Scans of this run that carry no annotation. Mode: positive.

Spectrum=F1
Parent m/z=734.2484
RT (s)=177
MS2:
594.1646  82 | 616.1796  1000 | 638.1600  287 | 674.1801  31
674.2306  213 | 734.2467  79

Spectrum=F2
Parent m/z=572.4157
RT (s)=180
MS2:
171.1009  32 | 257.1751  49 | 427.2678  269 | 445.2804  25
469.3211  27 | 501.4663  27 | 519.4728  40 | 537.3809  21
555.3896  599 | 572.4241  1000

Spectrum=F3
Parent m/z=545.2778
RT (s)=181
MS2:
165.0295  41 | 183.0419  142 | 229.0015  287 | 379.1083  116
435.1700  1000 | 545.2780  399

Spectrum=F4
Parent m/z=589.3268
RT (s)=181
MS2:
59.0634  220 | 299.2701  11 | 321.2374  29 | 529.1923  7
571.4703  15 | 589.3249  1000

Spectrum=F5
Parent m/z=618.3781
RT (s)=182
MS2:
88.1132  605 | 161.1284  63 | 435.1758  162 | 454.1844  66
499.1479  188 | 500.1615  107 | 531.2748  349 | 558.1695  66
559.1698  1000 | 573.3344  72

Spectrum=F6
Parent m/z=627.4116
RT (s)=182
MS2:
167.0659  38 | 219.1740  1000 | 432.3948  62 | 433.3966  58
434.3733  89 | 434.3977  88 | 565.3459  62 | 567.2000  44
609.5395  37 | 610.3953  203 | 616.1801  46 | 627.4097  813

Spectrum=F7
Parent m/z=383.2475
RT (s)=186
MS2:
323.2256  1000 | 383.2526  263

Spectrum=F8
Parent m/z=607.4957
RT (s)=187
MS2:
165.0896  35 | 323.2261  1000 | 341.2419  41 | 431.3847  119
571.3673  37 | 590.4775  44 | 607.4971  932

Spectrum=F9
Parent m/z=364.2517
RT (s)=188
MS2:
57.0724  32 | 85.0981  30 | 96.0905  32 | 253.2562  53
254.2549  34 | 255.2551  93 | 273.2720  54 | 323.2256  1000
327.2921  68 | 328.2948  32 | 329.2954  686 | 347.3053  526
364.2495  104

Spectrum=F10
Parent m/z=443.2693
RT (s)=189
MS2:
309.2098  389 | 323.2252  1000 | 383.2454  227 | 443.2636  456

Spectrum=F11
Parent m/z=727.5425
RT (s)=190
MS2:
309.2095  165 | 323.2251  66 | 383.2483  82 | 443.2687  246
607.4943  83 | 667.5176  1000 | 727.5355  127

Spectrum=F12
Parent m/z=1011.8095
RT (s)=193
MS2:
309.2108  40 | 667.5168  871 | 727.5374  106 | 951.7913  29
1011.8086  1000

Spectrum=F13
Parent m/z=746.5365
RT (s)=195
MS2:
113.0964  253 | 513.3376  27 | 599.4144  170 | 617.4252  402
729.5154  97 | 746.5397  1000

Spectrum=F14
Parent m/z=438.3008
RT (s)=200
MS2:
113.0004  147 | 169.0258  781 | 239.1479  72 | 397.2923  68
403.3565  120 | 421.2719  1000 | 421.3636  147 | 438.2987  255

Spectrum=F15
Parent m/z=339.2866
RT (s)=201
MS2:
98.9760  12 | 102.0951  11 | 119.0883  7 | 121.0639  9
121.1049  6 | 147.1175  20 | 158.9989  33 | 213.1517  9
219.0182  34 | 227.1092  10 | 238.1543  7 | 251.1157  17
256.9615  31 | 281.1512  22 | 283.1707  131 | 307.2653  8
322.2498  30 | 339.2873  1000

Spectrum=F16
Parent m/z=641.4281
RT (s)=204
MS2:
219.1740  1000 | 250.1765  68 | 251.1803  32 | 361.2302  93
581.2657  42 | 581.2980  31 | 581.3406  49 | 582.3857  52
597.3053  32 | 603.4372  64 | 641.4243  849

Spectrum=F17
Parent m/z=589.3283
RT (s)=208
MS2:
59.0643  88 | 102.1320  10 | 413.2708  13 | 428.2995  5
527.1790  12 | 572.4316  22 | 589.3292  1000

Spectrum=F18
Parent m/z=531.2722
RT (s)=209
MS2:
111.0441  19 | 119.0851  370 | 133.0642  91 | 199.1194  16
235.1472  26 | 243.1017  25 | 261.1106  16 | 263.1288  17
307.1144  34 | 363.1598  33 | 397.2018  95 | 411.1849  95
471.3060  27 | 473.3414  13 | 495.4102  19 | 514.3412  16
514.3716  13 | 531.2758  1000

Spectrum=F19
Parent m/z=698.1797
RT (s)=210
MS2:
521.1394  123 | 594.1681  177 | 638.1575  1000 | 656.1703  81
698.1802  477

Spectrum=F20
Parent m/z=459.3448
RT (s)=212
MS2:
59.0596  5 | 69.0465  11 | 459.3473  1000

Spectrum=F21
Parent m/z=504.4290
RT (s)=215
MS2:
59.0616  39 | 164.0810  52 | 165.0936  56 | 428.3632  1000
445.3373  54 | 446.3723  552 | 469.3455  101 | 487.2929  66
487.3604  31 | 504.4233  588

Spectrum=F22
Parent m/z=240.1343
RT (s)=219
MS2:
73.0267  38 | 84.0820  48 | 85.0416  253 | 89.0587  28
98.9745  37 | 99.0208  31 | 103.0372  40 | 115.0093  31
127.0862  513 | 149.0259  50 | 156.0781  83 | 158.0133  57
164.0717  41 | 180.9769  79 | 195.1229  76 | 198.0916  69
198.1212  43 | 240.1353  1000

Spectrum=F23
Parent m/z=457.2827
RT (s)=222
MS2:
59.0661  77 | 173.0429  62 | 232.9547  29 | 285.1654  96
289.0991  80 | 303.2291  44 | 323.2250  370 | 337.2416  87
345.1512  126 | 345.1668  234 | 350.9866  47 | 359.9597  24
397.2864  106 | 398.3263  38 | 401.2251  688 | 439.3878  53
440.2610  26 | 457.2876  1000

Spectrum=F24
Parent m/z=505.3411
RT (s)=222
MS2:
59.0647  118 | 115.0867  35 | 133.0689  33 | 239.0583  22
373.3116  36 | 446.3724  30 | 447.3773  65 | 469.4050  51
470.3404  41 | 488.2843  31 | 496.8776  11 | 505.3432  1000

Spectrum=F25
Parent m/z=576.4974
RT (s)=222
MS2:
279.2324  150 | 305.2463  34 | 417.3751  33 | 523.4536  77
541.4594  124 | 559.3192  44 | 559.4716  917 | 576.4894  1000

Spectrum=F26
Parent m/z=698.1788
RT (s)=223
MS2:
521.1392  83 | 594.1651  184 | 638.1561  1000 | 656.1794  72
657.2993  30 | 698.1788  390

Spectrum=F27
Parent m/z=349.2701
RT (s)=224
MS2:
88.1172  8 | 100.1179  12 | 102.1238  7 | 179.1223  12
223.1139  18 | 247.8961  8 | 254.9084  11 | 262.1488  8
286.8908  13 | 289.1680  6 | 296.9099  15 | 296.9237  12
314.9277  34 | 331.9509  44 | 332.0030  22 | 332.1676  13
332.2165  13 | 349.2696  1000

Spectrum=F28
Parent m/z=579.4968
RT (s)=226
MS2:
249.2156  14 | 263.2394  15 | 279.2277  16 | 293.2514  13
307.2619  15 | 403.3578  59 | 407.3875  15 | 415.3564  19
417.3837  14 | 421.3641  71 | 431.3795  17 | 433.3632  17
523.2009  21 | 525.4686  42 | 543.4823  36 | 561.4881  423
562.4932  17 | 579.4960  1000

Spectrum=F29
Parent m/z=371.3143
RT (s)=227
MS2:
59.0634  1000 | 88.1148  301 | 111.0458  133 | 129.0525  402
147.0677  196 | 149.1352  88 | 223.0977  81 | 223.1124  81
241.1854  140 | 268.2669  98 | 353.3504  203 | 354.1850  68
354.2461  169 | 354.2681  305 | 354.2998  102 | 354.3377  169
354.3512  293 | 354.3603  169

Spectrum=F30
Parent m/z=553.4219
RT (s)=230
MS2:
59.0627  32 | 88.1129  12 | 149.1267  6 | 184.0765  21
219.2168  5 | 482.4357  8 | 489.4737  9 | 493.3577  14
493.3752  8 | 500.4623  14 | 512.2890  10 | 517.4396  28
517.4619  18 | 518.4540  21 | 518.4746  19 | 535.3972  14
535.4679  14 | 553.4158  1000

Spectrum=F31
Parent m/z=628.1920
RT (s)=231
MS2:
73.0488  31 | 207.0304  95 | 223.0612  227 | 241.0719  40
267.0005  168 | 281.0509  245 | 297.0842  61 | 341.0155  146
355.0695  841 | 371.1000  1000 | 429.0886  227 | 445.1208  317
593.1346  40 | 611.1613  70 | 628.1922  716

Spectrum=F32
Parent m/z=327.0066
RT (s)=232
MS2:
59.0615  35 | 77.0380  147 | 80.9768  48 | 98.9859  1000
102.0938  31 | 151.0546  85 | 152.0577  38 | 152.0660  66
153.0674  157 | 174.9932  700 | 215.0217  303 | 228.0944  104
229.0928  185 | 233.0411  233 | 242.1388  71 | 250.9998  448
251.0473  230 | 327.0069  683

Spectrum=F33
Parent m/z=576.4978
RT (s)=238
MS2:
279.2314  217 | 523.4493  63 | 541.4608  149 | 559.4706  1000
576.4907  626

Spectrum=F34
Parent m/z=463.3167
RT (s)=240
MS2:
88.1106  21 | 341.0172  31 | 342.0185  78 | 380.1959  11
404.3578  17 | 404.3746  46 | 422.3185  46 | 428.2949  94
428.3693  79 | 445.3767  159 | 446.1029  48 | 446.1446  24
446.3623  24 | 446.3861  60 | 463.3146  1000

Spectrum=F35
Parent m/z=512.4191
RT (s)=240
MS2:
89.0599  46 | 125.0612  21 | 133.0841  74 | 177.1109  31
217.0669  33 | 221.1348  30 | 249.1813  21 | 327.2000  319
381.3427  32 | 399.3144  21 | 417.3246  27 | 435.3481  52
477.3595  27 | 477.3994  34 | 495.3513  55 | 495.3778  141
495.4215  39 | 512.4146  1000

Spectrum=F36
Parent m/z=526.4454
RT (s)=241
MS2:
88.1137  450 | 89.0628  18 | 100.1147  30 | 133.0884  45
253.1258  21 | 295.1754  30 | 323.1748  31 | 341.1832  131
413.2656  44 | 455.4132  70 | 473.4057  19 | 473.4159  19
473.4381  253 | 491.4461  269 | 509.1786  44 | 509.4155  39
509.4552  108 | 526.4429  1000

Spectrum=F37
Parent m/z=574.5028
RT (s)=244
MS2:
227.2002  32 | 255.2296  50 | 283.2685  31 | 297.2755  37
307.2966  33 | 311.2948  36 | 325.3084  31 | 401.4165  108
419.4239  415 | 437.4337  1000 | 465.4305  450 | 521.4561  144
539.4655  326 | 557.4733  880 | 574.4993  333

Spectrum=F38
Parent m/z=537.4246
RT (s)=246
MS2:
59.0635  135 | 151.0750  8 | 215.1365  9 | 281.0541  13
282.0498  16 | 337.2014  39 | 433.2927  9 | 442.1144  7
477.1855  7 | 477.3241  109 | 479.3793  9 | 495.3487  7
501.4558  9 | 504.1046  16 | 520.1315  18 | 520.4247  33
535.7102  21 | 537.4242  1000

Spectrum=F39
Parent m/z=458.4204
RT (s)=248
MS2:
88.0779  58 | 88.1136  1000 | 165.0920  43 | 398.2982  36
423.3221  93 | 423.3855  31 | 441.3416  38 | 441.3866  74
458.4161  680

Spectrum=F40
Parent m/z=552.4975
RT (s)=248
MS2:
74.1014  117 | 88.1122  48 | 133.1029  35 | 147.1183  50
184.0706  41 | 385.2755  69 | 393.2863  36 | 405.3745  73
419.3811  52 | 479.3685  98 | 481.4180  40 | 498.4311  41
499.4523  738 | 517.4600  1000 | 534.3946  121 | 534.4555  42
535.4489  97 | 535.4677  381

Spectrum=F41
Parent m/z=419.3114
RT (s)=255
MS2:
69.0738  65 | 71.0879  242 | 85.1032  113 | 88.1163  52
107.0898  69 | 121.0257  49 | 127.1486  217 | 135.0869  52
139.0419  65 | 149.0230  1000 | 275.1591  147 | 293.1719  51
336.1401  61 | 378.2887  65 | 384.3272  283 | 401.3545  67
402.2768  67 | 402.3424  96

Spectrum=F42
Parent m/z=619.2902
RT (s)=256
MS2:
117.0102  36 | 321.2418  199 | 407.1085  13 | 533.2211  17
559.3564  13 | 560.1569  25 | 560.1806  20 | 563.2429  51
575.2623  13 | 589.2909  165 | 617.3316  21 | 619.2962  1000

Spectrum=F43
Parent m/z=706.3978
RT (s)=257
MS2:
88.1136  228 | 184.0743  62 | 413.2696  50 | 414.3036  245
415.3031  255 | 616.1837  30 | 618.1843  53 | 621.4225  70
634.3912  31 | 643.4270  54 | 646.1965  103 | 671.5175  47
671.5517  131 | 689.4144  72 | 689.4626  32 | 689.5432  48
704.2504  32 | 706.3973  1000

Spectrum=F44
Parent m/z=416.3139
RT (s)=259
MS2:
88.1135  253 | 107.0502  67 | 135.0801  456 | 191.1416  332
193.1222  145 | 247.2057  120 | 249.1908  93 | 283.1729  93
287.1606  305 | 299.1598  119 | 339.2398  75 | 343.2262  388
399.2333  97 | 399.2522  546 | 399.2848  62 | 399.3288  107
399.3457  97 | 416.3123  1000

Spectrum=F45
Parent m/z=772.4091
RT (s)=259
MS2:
283.1706  36 | 535.1976  54 | 579.2614  122 | 643.2556  74
699.3200  1000 | 755.3820  456 | 772.4088  336

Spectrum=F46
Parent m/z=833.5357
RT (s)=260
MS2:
163.1113  29 | 184.0692  16 | 219.1728  107 | 362.1775  34
413.2650  18 | 486.2304  13 | 524.2733  16 | 542.2978  21
648.3442  18 | 665.5856  19 | 686.3796  21 | 704.3986  99
760.3694  17 | 760.4450  90 | 773.3633  21 | 815.4058  17
816.5183  92 | 833.5434  1000

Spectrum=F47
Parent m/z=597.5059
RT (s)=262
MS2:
59.0627  51 | 88.1156  63 | 219.1727  117 | 245.2263  104
263.2339  59 | 281.2478  554 | 299.2582  262 | 317.1857  157
408.3918  70 | 464.3757  52 | 516.4886  55 | 526.4680  90
544.4883  170 | 562.4890  1000 | 579.4995  135 | 580.3992  102
580.4993  782 | 595.5036  104

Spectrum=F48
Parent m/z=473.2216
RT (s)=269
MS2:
147.0201  94 | 165.0300  42 | 229.0024  36 | 305.0341  39
361.0948  115 | 417.1589  1000 | 473.2215  565

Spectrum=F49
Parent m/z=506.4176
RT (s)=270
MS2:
88.1143  387 | 102.1284  32 | 116.1089  31 | 147.0241  34
175.0113  35 | 321.0304  156 | 335.1820  39 | 360.3275  45
375.2971  31 | 377.0918  515 | 423.2446  74 | 433.1524  453
446.3450  56 | 471.2615  35 | 488.4195  106 | 489.2152  446
489.2470  44 | 506.4213  1000

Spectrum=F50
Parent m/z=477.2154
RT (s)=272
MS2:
159.0796  37 | 193.0400  30 | 213.1636  53 | 215.1425  132
223.0510  201 | 243.1738  62 | 271.2053  236 | 279.1141  356
305.0340  203 | 335.1766  661 | 361.0966  473 | 417.1593  1000
477.2146  87

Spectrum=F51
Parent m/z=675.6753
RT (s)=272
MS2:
184.0722  1000 | 185.0750  281 | 186.0753  130 | 303.2993  55
321.3136  69 | 338.3408  684 | 557.1653  38 | 616.1741  883
617.1788  45 | 657.5306  33 | 673.3855  32 | 675.6721  315

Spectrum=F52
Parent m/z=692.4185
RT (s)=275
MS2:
88.1131  98 | 184.0725  33 | 184.0875  6 | 185.0780  15
263.1398  22 | 577.5233  22 | 605.2783  6 | 605.3190  128
617.1891  15 | 629.4306  30 | 632.1483  23 | 632.1777  45
690.2045  12 | 692.4196  1000

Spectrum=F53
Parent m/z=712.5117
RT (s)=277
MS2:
88.1143  276 | 89.1173  128 | 90.1228  32 | 223.0593  101
620.4565  169 | 621.3245  127 | 627.4312  64 | 641.2903  430
643.2935  172 | 668.3061  132 | 668.4229  132 | 694.3572  425
712.5215  1000

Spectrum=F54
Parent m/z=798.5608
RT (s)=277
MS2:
184.0729  161 | 657.5206  13 | 780.5485  406 | 798.5563  1000

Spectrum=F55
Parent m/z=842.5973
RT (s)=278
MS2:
184.0733  138 | 222.1147  8 | 722.2619  7 | 757.5455  9
806.5700  16 | 824.5771  201 | 825.5665  9 | 842.5893  1000

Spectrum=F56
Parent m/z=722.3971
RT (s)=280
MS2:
102.1286  187 | 509.1828  78 | 565.2427  64 | 621.3078  1000

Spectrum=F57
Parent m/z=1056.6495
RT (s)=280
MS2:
509.1820  57 | 565.2463  71 | 621.3071  1000 | 638.3314  409
1056.6376  161

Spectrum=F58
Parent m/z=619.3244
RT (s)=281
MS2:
509.1933  279 | 619.3226  1000

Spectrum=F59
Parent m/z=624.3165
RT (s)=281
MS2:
223.0511  18 | 224.0536  19 | 225.0568  12 | 279.1174  12
280.1179  20 | 281.1194  14 | 336.1799  23 | 337.1800  19
338.1866  15 | 454.1235  13 | 455.1274  37 | 456.1306  30
510.1849  13 | 511.1907  112 | 512.1938  162 | 567.2528  45
568.2567  170 | 624.3189  1000

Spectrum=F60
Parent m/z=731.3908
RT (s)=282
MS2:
111.0559  61 | 111.0929  466 | 184.0743  329 | 463.3293  81
616.1771  29 | 621.3058  190 | 643.2890  438 | 671.4850  27
671.5125  18 | 713.4587  19 | 713.4913  454 | 713.5735  158
731.3864  1000

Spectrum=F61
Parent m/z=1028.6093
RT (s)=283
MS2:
509.1845  56 | 565.2479  75 | 621.3098  1000 | 638.3371  375
1028.6144  159

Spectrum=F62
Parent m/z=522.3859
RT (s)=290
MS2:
59.0630  8 | 88.1132  10 | 132.1383  35 | 184.0741  21
350.3786  187 | 368.3882  99 | 418.1595  9 | 423.3431  15
445.3778  8 | 448.3572  23 | 449.1557  8 | 479.3540  15
487.3824  17 | 487.4425  16 | 504.3808  102 | 505.4004  7
505.4264  9 | 522.3913  1000

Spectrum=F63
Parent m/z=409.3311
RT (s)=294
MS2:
57.0745  50 | 71.0871  68 | 149.0229  1000 | 150.0262  459
151.0744  80 | 165.0901  98 | 167.0329  136 | 168.0352  63
177.0911  76 | 191.1074  44 | 205.1218  50 | 279.1594  64
280.1609  88 | 293.2136  48 | 307.2294  48 | 391.3147  50
392.2862  896 | 409.3292  932

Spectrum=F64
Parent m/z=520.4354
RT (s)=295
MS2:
88.0801  15 | 88.1131  423 | 100.1131  30 | 102.1290  175
133.0828  17 | 177.1148  16 | 184.0715  57 | 221.1406  13
419.3120  17 | 503.3052  93 | 503.3238  18 | 503.3893  22
518.6821  13 | 520.4358  1000

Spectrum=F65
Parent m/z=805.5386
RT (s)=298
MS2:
104.1128  95 | 184.0727  664 | 352.1925  88 | 413.2660  367
414.2695  716 | 415.2806  317 | 552.3453  220 | 770.5203  692
787.6012  262 | 788.5262  1000 | 788.5550  262

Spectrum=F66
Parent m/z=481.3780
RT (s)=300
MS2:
139.0760  42 | 290.2923  46 | 307.2999  38 | 308.3033  57
418.3769  39 | 428.3607  58 | 446.3699  1000 | 464.3805  203

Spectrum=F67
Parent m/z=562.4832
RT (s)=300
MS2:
88.1105  9 | 100.1119  245 | 399.2718  12 | 446.3939  8
480.4102  83 | 484.3452  9 | 502.3212  60 | 502.3426  34
502.3777  13 | 508.4519  14 | 520.3391  18 | 527.3134  9
527.4252  14 | 544.3347  9 | 545.4186  19 | 545.4548  9
562.4833  1000

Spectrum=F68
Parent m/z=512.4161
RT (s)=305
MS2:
89.0624  43 | 133.0866  73 | 177.1115  54 | 221.1396  15
327.2017  406 | 333.3260  13 | 381.3465  23 | 417.3270  13
425.3379  90 | 477.4656  20 | 495.3867  112 | 495.4643  22
512.4148  1000

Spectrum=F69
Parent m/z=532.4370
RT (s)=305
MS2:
83.0877  21 | 88.1144  20 | 89.0607  9 | 100.1134  293
143.0150  20 | 329.2171  26 | 363.1531  11 | 403.2374  11
433.3307  26 | 473.2645  34 | 473.3061  9 | 515.3547  37
515.3884  10 | 515.4109  26 | 532.4350  1000

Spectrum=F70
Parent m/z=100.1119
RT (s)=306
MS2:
53.0432  50 | 55.0574  987 | 59.0629  42 | 83.0874  943
100.1138  1000

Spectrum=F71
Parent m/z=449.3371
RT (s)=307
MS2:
59.0633  647 | 166.0953  22 | 449.3387  1000

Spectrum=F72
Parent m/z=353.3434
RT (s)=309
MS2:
59.0648  1000 | 69.0681  376 | 69.0760  376 | 127.0888  510
135.1152  394 | 226.1593  340 | 236.2050  671 | 270.1093  743
270.1427  279 | 311.1577  200 | 336.2783  622 | 336.2990  622

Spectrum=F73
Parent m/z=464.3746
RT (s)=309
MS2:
57.0716  42 | 74.0981  646 | 141.1623  26 | 149.0212  88
149.0643  27 | 289.1659  114 | 343.3107  62 | 405.3082  90
417.3130  114 | 429.3761  115 | 429.3966  173 | 446.3636  47
447.1019  71 | 447.1153  47 | 447.3430  231 | 447.3690  295
447.4093  71 | 464.3698  1000

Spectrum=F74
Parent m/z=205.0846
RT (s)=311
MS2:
119.9777  210 | 127.9564  325 | 157.0643  720 | 170.0882  1000
190.1048  264 | 205.0864  549

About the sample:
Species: Homo sapiens
This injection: material: postmortem serum; method: positive mode; clinical group: Sudden Infant Death Syndrome
Study: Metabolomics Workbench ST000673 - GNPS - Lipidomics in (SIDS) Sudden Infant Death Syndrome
